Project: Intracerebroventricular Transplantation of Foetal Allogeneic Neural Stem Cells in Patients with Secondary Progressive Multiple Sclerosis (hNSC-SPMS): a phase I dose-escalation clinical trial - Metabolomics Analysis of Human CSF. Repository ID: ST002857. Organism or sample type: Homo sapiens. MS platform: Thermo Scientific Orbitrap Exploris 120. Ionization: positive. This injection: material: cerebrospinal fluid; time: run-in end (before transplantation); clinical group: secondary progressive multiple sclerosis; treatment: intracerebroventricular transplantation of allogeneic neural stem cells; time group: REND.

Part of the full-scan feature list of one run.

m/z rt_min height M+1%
143.0485 1.89 2.5e5 -
111.5221 1.89 2.4e5 -
195.1126 1.89 2.1e5 -
90.0085 1.89 1.9e5 -
269.2112 1.89 1.9e5 -
102.0552 1.89 1.8e5 -
103.5078 1.89 1.6e5 -
95.0857 1.89 1.1e5 -
88.0758 1.89 9.9e4 -
241.1799 1.89 8.9e4 -
281.1721 1.89 8.2e4 -
213.1122 1.89 8.0e4 -
145.9792 1.89 7.2e4 -
262.0293 1.89 7.1e4 -
668.1775 1.89 6.8e4 -
147.0309 1.89 6.7e4 -
178.9907 1.89 6.2e4 -
112.9670 1.89 6.2e4 -
327.2530 1.89 5.4e4 -
235.2056 1.89 5.1e4 -
108.0152 1.89 4.8e4 -
215.1253 1.89 5.0e5 -
99.0138 1.89 3.9e5 -
100.0759 1.89 3.3e5 -
188.1646 1.89 3.0e5 -
102.5094 1.89 2.4e5 -
317.1935 1.89 2.3e5 -
77.9988 1.89 1.9e5 -
156.9907 1.89 1.8e5 -
210.1475 1.89 1.2e5 -
859.6012 1.89 1.0e5 -
217.1799 1.89 7.1e4 -
146.0812 1.89 6.9e4 -
173.9817 1.89 6.3e4 -
187.1264 1.89 6.1e4 -
90.0551 1.89 5.8e4 -
117.0548 1.89 5.2e4 -
93.5040 1.90 1.9e5 -
223.1693 1.90 1.7e5 -
225.1100 1.90 1.2e5 -
